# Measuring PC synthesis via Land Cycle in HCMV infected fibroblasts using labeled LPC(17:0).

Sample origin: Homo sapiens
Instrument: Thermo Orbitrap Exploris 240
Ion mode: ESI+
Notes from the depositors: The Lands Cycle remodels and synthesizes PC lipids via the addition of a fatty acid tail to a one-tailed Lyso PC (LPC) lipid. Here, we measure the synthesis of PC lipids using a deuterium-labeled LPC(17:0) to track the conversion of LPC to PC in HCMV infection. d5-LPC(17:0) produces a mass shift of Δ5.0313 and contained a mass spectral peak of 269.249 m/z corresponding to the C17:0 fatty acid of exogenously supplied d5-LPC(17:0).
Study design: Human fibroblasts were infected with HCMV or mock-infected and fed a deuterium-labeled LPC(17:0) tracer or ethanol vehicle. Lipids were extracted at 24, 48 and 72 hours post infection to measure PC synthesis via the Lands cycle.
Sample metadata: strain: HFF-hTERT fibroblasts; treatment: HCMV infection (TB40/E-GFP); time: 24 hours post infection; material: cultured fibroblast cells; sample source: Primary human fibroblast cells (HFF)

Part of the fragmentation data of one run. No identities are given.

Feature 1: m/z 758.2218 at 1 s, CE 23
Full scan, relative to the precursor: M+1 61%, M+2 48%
299.0617	100
429.0888	64
503.1076	61
281.0511	44
355.0702	41
415.0363	40
359.0286	38
239.0952	25
221.0850	18
149.0449	15
295.1035	11
341.0174	9
203.0818	8
167.0557	7
225.0426	6
115.9353	6
409.7232	5
758.2269	5
448.5350	5
396.2463	5
200.1914	5
465.3119	5

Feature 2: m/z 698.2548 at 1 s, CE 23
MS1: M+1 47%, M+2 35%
369.1215	100
295.1034	81
239.0942	70
243.8743	66
153.1285	62
345.1651	56
540.2258	53
643.0290	53
160.1879	51
78.0867	50
343.2961	49
359.2140	48

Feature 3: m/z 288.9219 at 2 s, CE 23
90.9768	100
114.6412	80
58.3927	79
86.8567	75
66.3667	68
99.4334	68
116.8917	65
78.2432	62

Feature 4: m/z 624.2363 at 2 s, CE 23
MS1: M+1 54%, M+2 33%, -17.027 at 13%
301.7886	100
470.0930	97
233.8153	97
188.8941	92

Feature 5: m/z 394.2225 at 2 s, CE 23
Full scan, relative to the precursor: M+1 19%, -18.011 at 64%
385.4709	100
347.2930	96
330.9641	86
166.1733	84

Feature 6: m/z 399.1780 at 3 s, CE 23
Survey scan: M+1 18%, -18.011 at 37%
399.1777	100
363.7290	4
114.9809	3
166.9754	3
60.0671	3
106.1386	3

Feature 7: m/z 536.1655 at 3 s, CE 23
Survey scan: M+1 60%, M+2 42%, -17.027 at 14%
299.0622	100
415.0367	71
503.1084	63
281.0522	34
512.0858	31
313.2061	29
166.9076	28
305.9011	28
71.9978	27
93.9026	25

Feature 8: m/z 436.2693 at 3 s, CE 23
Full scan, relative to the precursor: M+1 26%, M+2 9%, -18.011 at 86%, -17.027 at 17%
122.4066	100
165.4500	90
77.6584	88
159.6896	86
156.1256	82
107.9822	81
118.5898	81
153.0011	81

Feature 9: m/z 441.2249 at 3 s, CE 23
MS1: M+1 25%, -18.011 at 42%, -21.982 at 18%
441.2251	100
180.0058	6
237.1909	5

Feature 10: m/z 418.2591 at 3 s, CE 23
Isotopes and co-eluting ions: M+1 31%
50.2271	100
302.8847	100
67.1728	99
66.5010	90
62.8234	85

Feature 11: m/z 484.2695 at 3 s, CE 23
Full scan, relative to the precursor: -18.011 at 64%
484.2752	100
53.0603	71
102.8099	68
131.5500	64
102.1937	63
472.2524	58
59.2387	57
87.5501	55
57.4651	55
95.7464	52

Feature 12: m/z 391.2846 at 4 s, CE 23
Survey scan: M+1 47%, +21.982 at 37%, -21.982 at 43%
190.1895	100
310.7008	98
123.1606	93
61.9996	91
112.1532	90

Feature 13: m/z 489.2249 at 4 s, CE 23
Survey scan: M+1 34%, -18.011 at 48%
489.2252	100
153.1133	12
323.9707	10
174.0382	10
229.0615	10
296.0893	10
127.1640	10
131.0129	9
67.0876	9

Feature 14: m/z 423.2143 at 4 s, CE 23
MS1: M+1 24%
423.2136	100
90.1336	12
106.4769	10
54.3099	10
118.9683	10
378.0298	10
110.2285	10
112.6419	9
54.5075	9

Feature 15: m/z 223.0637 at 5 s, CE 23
223.0638	100
185.0826	15
107.9066	12

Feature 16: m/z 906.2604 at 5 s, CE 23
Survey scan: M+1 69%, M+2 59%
429.0872	100
355.0711	99
167.0548	66
350.1170	64
304.7357	63
335.9321	60
596.9684	58
170.0477	56
220.8317	55
132.1293	51

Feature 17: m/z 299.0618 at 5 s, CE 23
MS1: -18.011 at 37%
202.0455	100
276.7852	90
131.8761	89
86.8634	88
142.9604	81
51.0097	80
53.0046	80

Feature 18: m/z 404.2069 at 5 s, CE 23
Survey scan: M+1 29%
138.1798	100
185.7842	83
329.3178	80
384.0040	77

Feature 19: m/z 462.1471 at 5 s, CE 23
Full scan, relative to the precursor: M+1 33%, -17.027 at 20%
428.7629	100
432.3848	82
410.2497	77
91.0556	72

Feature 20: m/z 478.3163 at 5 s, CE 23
373.9789	100
390.6707	99
323.0630	93
94.8736	91
160.9645	83
127.8303	80
110.9298	79
129.8832	79

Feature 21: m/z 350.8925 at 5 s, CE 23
90.9765	100
282.9039	66
62.0895	63
208.8314	50
119.0885	49
112.0471	48
77.9478	48

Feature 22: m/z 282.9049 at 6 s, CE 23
115.2903	100
105.8950	91
166.7110	85
141.4964	84
158.5703	83
114.3228	83
50.4660	82
132.7634	81
107.8401	81
50.3452	78

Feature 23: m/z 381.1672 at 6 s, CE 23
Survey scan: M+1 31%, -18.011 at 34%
381.1670	100
132.1594	8
224.1442	8
75.9037	7

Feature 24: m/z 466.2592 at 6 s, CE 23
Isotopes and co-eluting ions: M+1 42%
93.1150	100
350.3399	92
413.2334	86
140.8287	85
51.9519	77
58.0639	76
386.4408	75

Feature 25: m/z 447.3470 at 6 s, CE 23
52.2303	100
175.0608	95
436.6017	92
180.1438	86
336.2904	82
72.8383	81
52.6346	81
59.2048	77

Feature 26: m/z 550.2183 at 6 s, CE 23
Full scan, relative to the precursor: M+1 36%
100.2036	100
83.1060	88
338.6833	86
76.7493	85
75.1154	79
116.6154	76
110.2150	75
60.9444	74

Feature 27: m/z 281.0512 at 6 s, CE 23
281.0509	100
83.3561	36
66.3886	35
63.2424	34
163.4524	32
62.7233	32

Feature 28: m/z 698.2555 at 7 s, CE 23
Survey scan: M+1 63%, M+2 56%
320.3279	100
678.4238	82
96.0389	82
598.8724	81
422.0145	80
169.1156	78
370.2961	76

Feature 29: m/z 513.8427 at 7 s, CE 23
91.3287	100
152.5677	90
94.5974	90
85.4418	88
251.8869	87
97.6930	82
144.2716	80

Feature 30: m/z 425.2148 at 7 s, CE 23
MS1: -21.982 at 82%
425.2167	100
226.9360	52
296.2499	45
322.2885	43
120.0962	42
382.1622	39
167.8174	37

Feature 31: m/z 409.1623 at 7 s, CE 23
409.1610	100
318.7916	58
336.8037	34
213.8656	31
102.9860	27
219.8595	27
234.9050	25

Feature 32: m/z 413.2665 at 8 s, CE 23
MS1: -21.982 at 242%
413.2672	100
202.0656	30
68.0823	20
261.0891	18
317.1954	18
207.2464	17

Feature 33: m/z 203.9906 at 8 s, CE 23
203.9907	100
155.9260	17
96.0841	16
47.0297	16
87.9041	14

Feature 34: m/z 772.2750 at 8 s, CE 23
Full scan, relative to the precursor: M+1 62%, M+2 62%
219.7832	100
744.0266	99
654.6075	95
675.8639	95
306.8310	94

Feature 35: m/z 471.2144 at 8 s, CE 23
471.2136	100
202.0656	31
410.4347	25
208.2560	21
103.8752	20
126.0562	20
181.1497	19
244.1387	18
226.8853	18
218.9677	18

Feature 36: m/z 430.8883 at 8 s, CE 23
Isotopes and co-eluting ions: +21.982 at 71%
361.0260	100
319.8351	51
222.2654	50
291.8654	48
238.0595	48
136.1638	41

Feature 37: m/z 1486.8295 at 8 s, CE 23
1303.1383	100
315.6149	94
408.4651	92
247.6088	88
319.3407	81

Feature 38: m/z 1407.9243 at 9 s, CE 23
210.7757	100
928.3624	97
540.6967	96
332.0088	93
469.1686	89
1256.1843	89
473.5328	88
251.0090	88
327.8673	86
299.8597	79

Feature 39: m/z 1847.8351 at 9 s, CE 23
159.1498	100
1008.8926	99
553.0948	98
233.2247	92
1308.6608	90
514.0348	88
166.2502	86
267.7220	85

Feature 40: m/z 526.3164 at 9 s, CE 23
122.8512	100
388.7030	98
81.9382	95
162.8071	93
453.3642	92
120.8587	89
514.3067	87
261.7939	86

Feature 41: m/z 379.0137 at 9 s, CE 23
120.2732	100
120.2678	99
51.0256	99
60.9099	98
81.2555	94
61.4762	93
91.5595	88
198.5743	86
124.7955	83
159.8205	77

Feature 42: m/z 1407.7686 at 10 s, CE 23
202.0889	100
412.3231	68
1158.9269	67
1166.4204	64
748.7933	64
234.1407	62
370.1375	58
229.2345	56
804.4662	56
555.3236	54

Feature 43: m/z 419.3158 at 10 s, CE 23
53.0279	100
68.9258	95
387.9229	87
152.0282	85

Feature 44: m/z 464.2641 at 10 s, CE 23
330.9181	100
374.9102	97
59.0706	91
321.3199	87
453.1603	81

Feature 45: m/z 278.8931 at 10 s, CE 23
244.2092	100
119.0720	85

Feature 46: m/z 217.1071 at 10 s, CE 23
217.1062	100
80.9984	26
206.0741	25
52.9103	25

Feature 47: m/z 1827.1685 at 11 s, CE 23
202.0889	100
1093.8015	67
240.1781	60
428.2719	58
566.0221	57
156.7861	51

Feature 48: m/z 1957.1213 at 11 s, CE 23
1218.4708	100
1412.7933	99
716.0372	98
658.7902	94
154.9415	84
390.1559	81
417.6514	75

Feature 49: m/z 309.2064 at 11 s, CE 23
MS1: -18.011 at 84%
202.0889	100
154.0655	48
59.9741	47
112.0756	47
53.9134	44
92.0613	44

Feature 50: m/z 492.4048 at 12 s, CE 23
402.9913	100
66.8942	99
192.2156	95
159.1068	94
128.1259	91
117.0227	88
191.9096	86
463.6611	85
156.0799	80
83.9850	80
92.9134	80
55.9561	77

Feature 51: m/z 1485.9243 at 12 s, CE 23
684.3607	100
396.2924	97
229.8652	96
506.7259	92
495.4667	82
227.2181	80

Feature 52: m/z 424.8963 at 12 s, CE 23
82.0923	100
375.8803	97
57.0013	93
165.0502	90
350.2240	88
380.9013	79
77.0248	75
179.9771	75
183.9255	75

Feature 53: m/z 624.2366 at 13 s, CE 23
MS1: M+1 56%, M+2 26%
295.1026	100
219.2660	92
195.2157	85
261.9050	81
180.8378	79
136.0220	76
106.8931	76
120.0344	75

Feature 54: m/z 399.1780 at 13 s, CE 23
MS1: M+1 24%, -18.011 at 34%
399.1777	100
357.7587	3
203.0007	3
207.1764	3

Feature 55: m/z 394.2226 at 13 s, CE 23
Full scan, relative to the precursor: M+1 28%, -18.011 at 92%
88.9783	100
204.2304	75
390.7115	73
392.2839	67
59.0448	66
91.0531	66
71.0806	65

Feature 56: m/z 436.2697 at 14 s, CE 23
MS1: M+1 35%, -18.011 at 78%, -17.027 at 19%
88.9785	100
300.3699	85
258.0180	80
289.2230	80
92.0892	79
171.8059	69

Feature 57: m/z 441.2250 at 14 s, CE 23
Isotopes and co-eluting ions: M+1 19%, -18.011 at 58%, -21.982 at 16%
441.2246	100
204.8337	6
354.4006	5
177.0457	5
214.1936	5
150.9012	5
72.9861	4

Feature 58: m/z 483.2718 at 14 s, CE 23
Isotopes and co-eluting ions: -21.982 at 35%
84.4669	100
198.6324	88
217.3245	88
272.4834	84
106.2420	83
100.9338	83
156.0774	82
81.2464	80
259.3803	79
438.9831	79
72.1385	77

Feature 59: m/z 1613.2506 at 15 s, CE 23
1058.4771	100
845.5667	92
163.1680	89
1496.3849	84
229.7710	81
419.0387	78
163.0068	75
217.5583	73

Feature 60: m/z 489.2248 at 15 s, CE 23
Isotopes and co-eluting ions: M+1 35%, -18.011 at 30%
489.2246	100
418.9967	10
247.1340	8
253.9591	8
175.9955	8
377.7113	7
59.0896	7
159.8059	7
232.2284	7
397.8328	7
167.9269	7
302.2407	6

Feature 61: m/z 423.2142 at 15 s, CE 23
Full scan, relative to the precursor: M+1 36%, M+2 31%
423.2136	100
121.8943	7
133.0855	7
339.7719	7

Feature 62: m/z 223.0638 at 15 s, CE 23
223.0636	100
70.0297	12
107.0145	11
99.0939	10

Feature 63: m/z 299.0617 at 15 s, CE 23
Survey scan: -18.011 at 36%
55.0704	100
299.0627	100
59.0157	81
128.1396	81
87.0110	80
238.8796	78
